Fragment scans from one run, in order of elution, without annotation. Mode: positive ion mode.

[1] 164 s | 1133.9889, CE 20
469.237, 999 | 374.176, 639 | 1049.665, 599 |
356.164, 587 | 639.310, 412 | 993.609, 386 |
657.312, 359 | 994.124, 332 | 1050.175, 325 |
1128.348, 310 | 1129.600, 310 | 487.262, 307 |
820.401, 287 | 588.308, 285 | 1050.668, 259 |
1050.124, 226 | 734.881, 210 | 993.118, 173 |
638.806, 169 | 838.427, 163 | 470.242, 159 |
838.364, 157

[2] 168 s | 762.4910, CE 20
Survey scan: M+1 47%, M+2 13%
277.177, 999 | 621.470, 675 | 589.432, 560 |
589.456, 457 | 622.463, 419 | 590.450, 363 |
762.495, 334 | 137.059, 278 | 278.182, 235 |
231.169, 131 | 351.226, 119 | 730.447, 96 |
282.284, 74 | 730.484, 69 | 222.229, 68 |
320.207, 52 | 249.182, 51 | 203.189, 50

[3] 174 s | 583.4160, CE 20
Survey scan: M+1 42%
583.421, 999 | 119.084, 667 | 221.152, 655 |
108.085, 624 | 261.162, 606 | 173.134, 544 |
171.118, 508 | 165.091, 496 | 121.106, 448 |
227.142, 431 | 107.086, 410 | 491.366, 409 |
143.092, 391 | 210.141, 391 | 105.069, 367 |
398.305, 349 | 364.260, 343 | 235.150, 318 |
145.108, 306 | 221.137, 297 | 565.393, 288 |
197.121, 269

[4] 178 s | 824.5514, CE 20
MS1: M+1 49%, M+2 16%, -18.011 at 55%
611.461, 999 | 335.258, 935 | 184.065, 246 |
612.471, 182 | 109.103, 137 | 275.218, 134 |
529.397, 124 | 161.127, 118 | 702.497, 118 |
184.075, 116 | 683.521, 114 | 159.114, 103 |
570.416, 101 | 259.203, 97 | 333.226, 87 |
489.375, 80 | 530.389, 80 | 147.115, 79 |
139.117, 76 | 159.128, 70 | 336.261, 70 |
517.366, 70

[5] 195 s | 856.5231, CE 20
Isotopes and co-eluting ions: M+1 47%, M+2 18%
335.260, 999 | 235.153, 690 | 613.488, 619 |
595.482, 345 | 596.495, 316 | 261.217, 231 |
184.075, 211 | 259.213, 201 | 336.250, 197 |
149.134, 182 | 261.230, 180 | 127.040, 148 |
349.270, 148 | 561.283, 148 | 135.121, 137 |
336.262, 134 | 145.105, 123 | 319.079, 105 |
187.148, 103 | 353.257, 103 | 587.472, 94 |
562.229, 88

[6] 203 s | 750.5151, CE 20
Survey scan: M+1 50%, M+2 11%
184.073, 999 | 335.253, 361 | 293.212, 217 |
750.506, 130 | 321.244, 109 | 147.117, 100 |
307.230, 83 | 553.430, 82 | 571.446, 76 |
135.116, 74 | 571.416, 61 | 121.100, 58 |
185.081, 47 | 217.161, 46 | 572.452, 45 |
107.085, 45

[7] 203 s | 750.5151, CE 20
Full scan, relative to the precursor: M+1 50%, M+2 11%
184.074, 999 | 293.214, 169 | 335.262, 153 |
553.435, 72 | 321.248, 66 | 750.524, 61 |
571.447, 57 | 107.084, 51 | 307.239, 40

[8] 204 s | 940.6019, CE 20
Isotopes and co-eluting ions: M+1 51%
599.469, 999 | 600.454, 716 | 335.248, 461 |
582.470, 372 | 321.242, 259 | 313.251, 219 |
135.121, 205 | 322.237, 187 | 581.455, 186 |
319.238, 180 | 337.276, 172 | 601.486, 156 |
259.209, 154 | 629.231, 151 | 319.225, 147 |
147.114, 145 | 161.095, 129 | 131.082, 125 |
212.258, 118 | 145.042, 114 | 317.254, 107 |
261.218, 103

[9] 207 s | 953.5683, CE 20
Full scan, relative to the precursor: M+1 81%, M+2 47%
629.223, 999 | 630.230, 623 | 556.197, 500 |
953.568, 427 | 631.228, 292 | 557.197, 197 |
558.201, 101 | 569.203, 57 | 629.070, 42

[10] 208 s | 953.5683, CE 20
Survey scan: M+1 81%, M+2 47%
335.257, 999 | 613.483, 799 | 614.483, 268 |
595.477, 189 | 261.223, 158 | 336.260, 149 |
629.237, 144 | 333.238, 144 | 629.214, 131 |
556.205, 110 | 595.453, 97 | 337.274, 97 |
630.229, 92 | 596.475, 83 | 243.208, 76 |
163.059, 69 | 953.568, 65 | 241.193, 54 |
149.129, 43 | 159.118, 40

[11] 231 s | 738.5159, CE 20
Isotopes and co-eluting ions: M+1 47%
549.488, 999 | 597.488, 504 | 550.491, 365 |
598.492, 236 | 551.491, 53 | 599.485, 51

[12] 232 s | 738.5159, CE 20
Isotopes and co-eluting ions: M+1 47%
549.489, 999 | 550.492, 420 | 597.489, 341 |
598.494, 178 | 551.499, 93

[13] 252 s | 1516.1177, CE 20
1516.116, 999 | 758.564, 197 | 184.075, 120 |
759.558, 43 | 1514.100, 30 | 700.785, 24 |
772.583, 18 | 759.599, 13 | 1514.135, 11 |
185.085, 11 | 1467.772, 8

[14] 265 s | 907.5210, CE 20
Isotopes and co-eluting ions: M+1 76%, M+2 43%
569.202, 999 | 629.223, 727 | 570.206, 502 |
630.226, 415 | 597.198, 317 | 907.522, 284 |
571.205, 229 | 631.226, 170 | 628.216, 145 |
598.202, 144 | 541.206, 104 | 599.200, 68 |
601.229, 59 | 542.212, 54

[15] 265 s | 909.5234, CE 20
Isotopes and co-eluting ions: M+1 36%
570.206, 999 | 569.203, 822 | 630.225, 777 |
629.224, 641 | 571.205, 528 | 631.225, 426 |
598.201, 337 | 597.198, 246 | 909.524, 237 |
599.202, 191 | 572.204, 165 | 628.220, 136 |
632.224, 106 | 907.521, 100 | 542.210, 99 |
541.210, 91 | 602.235, 70 | 601.227, 68 |
600.205, 60 | 543.212, 47 | 573.210, 40

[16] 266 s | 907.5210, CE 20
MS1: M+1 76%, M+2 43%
569.202, 999 | 629.222, 770 | 570.204, 548 |
630.224, 421 | 597.198, 328 | 907.519, 264 |
571.205, 240 | 628.218, 189 | 631.224, 179 |
598.202, 173 | 541.208, 97 | 599.199, 73 |
601.226, 60 | 542.211, 41

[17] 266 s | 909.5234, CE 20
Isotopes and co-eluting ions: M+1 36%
570.206, 999 | 569.202, 939 | 630.224, 829 |
629.222, 782 | 571.203, 528 | 631.223, 459 |
598.199, 329 | 597.198, 280 | 909.522, 265 |
599.198, 188 | 632.223, 150 | 572.207, 141 |
907.521, 130 | 628.218, 120 | 541.213, 104 |
542.213, 92 | 601.232, 70 | 543.210, 61 |
600.215, 61 | 602.233, 50 | 603.234, 43

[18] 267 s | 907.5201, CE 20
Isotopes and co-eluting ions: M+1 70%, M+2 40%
569.202, 999 | 629.221, 803 | 570.204, 510 |
630.224, 443 | 597.197, 327 | 907.518, 297 |
571.203, 243 | 628.215, 207 | 631.223, 196 |
598.200, 180 | 541.204, 98 | 599.198, 72 |
601.230, 66 | 542.210, 50

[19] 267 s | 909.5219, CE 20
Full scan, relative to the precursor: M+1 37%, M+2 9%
570.204, 999 | 569.202, 959 | 630.226, 796 |
629.221, 746 | 571.204, 628 | 631.224, 466 |
598.200, 331 | 597.197, 284 | 909.526, 278 |
599.201, 189 | 572.203, 181 | 632.227, 160 |
628.216, 141 | 907.523, 113 | 541.204, 108 |
542.209, 105 | 600.201, 67 | 602.231, 66 |
543.210, 53 | 601.227, 50

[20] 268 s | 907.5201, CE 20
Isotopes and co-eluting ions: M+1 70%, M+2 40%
569.202, 999 | 629.222, 821 | 570.205, 505 |
630.224, 430 | 907.519, 290 | 597.197, 290 |
571.205, 250 | 628.216, 217 | 631.225, 181 |
598.199, 167 | 541.208, 94 | 599.198, 64 |
601.227, 58 | 542.209, 46

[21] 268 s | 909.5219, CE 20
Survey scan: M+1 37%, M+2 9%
570.206, 999 | 569.202, 973 | 630.224, 909 |
629.222, 778 | 571.204, 599 | 631.224, 500 |
598.200, 332 | 909.517, 284 | 597.196, 277 |
599.198, 213 | 572.206, 175 | 632.223, 166 |
628.214, 142 | 907.518, 117 | 541.209, 107 |
542.209, 96 | 601.224, 61 | 602.232, 60 |
600.216, 51 | 543.212, 49

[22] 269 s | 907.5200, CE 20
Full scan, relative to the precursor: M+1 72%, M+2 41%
569.201, 999 | 629.222, 797 | 570.203, 514 |
630.223, 428 | 597.196, 330 | 907.519, 301 |
571.203, 216 | 628.214, 205 | 631.224, 189 |
598.199, 186 | 541.209, 101 | 599.202, 79 |
601.227, 57 | 542.208, 52

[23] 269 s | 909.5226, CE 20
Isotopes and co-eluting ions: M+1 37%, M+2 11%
570.205, 999 | 569.202, 853 | 630.225, 831 |
629.222, 668 | 571.202, 544 | 631.223, 413 |
598.201, 283 | 597.195, 275 | 909.524, 224 |
599.198, 166 | 572.204, 159 | 628.215, 124 |
632.221, 117 | 907.521, 101 | 541.209, 95 |
542.207, 84 | 601.226, 59 | 600.204, 53 |
632.250, 46

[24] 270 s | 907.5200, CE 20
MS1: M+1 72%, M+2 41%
569.202, 999 | 629.223, 772 | 570.205, 483 |
630.224, 436 | 597.197, 341 | 907.519, 266 |
571.203, 225 | 628.215, 208 | 631.223, 180 |
598.201, 161 | 541.208, 94 | 599.195, 66 |
601.228, 54 | 542.210, 53

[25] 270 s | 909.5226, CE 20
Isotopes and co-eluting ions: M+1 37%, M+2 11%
570.206, 999 | 569.203, 883 | 630.225, 871 |
629.222, 716 | 571.205, 550 | 631.225, 417 |
598.199, 321 | 597.198, 298 | 909.524, 257 |
599.197, 195 | 572.205, 161 | 632.226, 140 |
907.517, 116 | 628.208, 101 | 541.212, 96 |
601.221, 70 | 542.214, 70 | 600.211, 60 |
543.213, 58 | 628.236, 52

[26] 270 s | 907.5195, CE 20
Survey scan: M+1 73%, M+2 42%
569.203, 999 | 629.223, 824 | 570.204, 569 |
630.226, 444 | 597.198, 334 | 907.518, 331 |
571.204, 271 | 628.214, 226 | 631.225, 192 |
598.202, 180 | 541.206, 121 | 599.199, 73 |
601.226, 66 | 542.208, 45

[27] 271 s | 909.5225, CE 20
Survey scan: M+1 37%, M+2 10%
570.202, 999 | 569.201, 960 | 630.223, 909 |
629.221, 727 | 571.204, 619 | 631.225, 444 |
598.198, 404 | 597.198, 287 | 909.526, 271 |
628.217, 180 | 572.204, 164 | 599.199, 148 |
632.227, 143 | 907.520, 127 | 542.208, 88 |
602.230, 63 | 601.224, 52 | 600.200, 50 |
541.218, 50 | 543.212, 49 | 541.195, 43

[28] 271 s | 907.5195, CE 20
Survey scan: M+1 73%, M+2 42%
569.203, 999 | 629.225, 868 | 570.204, 505 |
630.223, 452 | 907.521, 327 | 597.194, 316 |
571.203, 258 | 628.218, 194 | 598.199, 184 |
631.226, 179 | 541.211, 102 | 599.201, 76 |
601.229, 75 | 542.211, 46

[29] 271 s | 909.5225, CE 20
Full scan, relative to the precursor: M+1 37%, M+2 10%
570.205, 999 | 569.201, 868 | 630.225, 794 |
629.221, 759 | 571.204, 705 | 631.219, 532 |
597.197, 300 | 909.525, 243 | 598.196, 216 |
599.203, 144 | 572.203, 141 | 632.234, 130 |
628.236, 117 | 542.209, 95 | 907.519, 90 |
598.220, 79 | 543.211, 73 | 601.231, 73 |
628.206, 64 | 541.214, 61 | 602.233, 60 |
541.190, 52

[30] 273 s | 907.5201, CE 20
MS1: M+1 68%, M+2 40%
569.204, 999 | 629.220, 900 | 630.225, 432 |
597.198, 353 | 570.210, 329 | 907.522, 311 |
570.188, 234 | 571.211, 230 | 628.214, 224 |
631.232, 221 | 598.198, 206 | 541.213, 94 |
847.503, 80 | 849.513, 42

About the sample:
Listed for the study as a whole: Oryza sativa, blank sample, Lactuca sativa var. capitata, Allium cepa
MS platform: Waters Xevo G2 Q-Tof
Sample: tissue: leaf, stem; organism: Valerianella locusta; growth med: soil (promix and vermiculite)
Study: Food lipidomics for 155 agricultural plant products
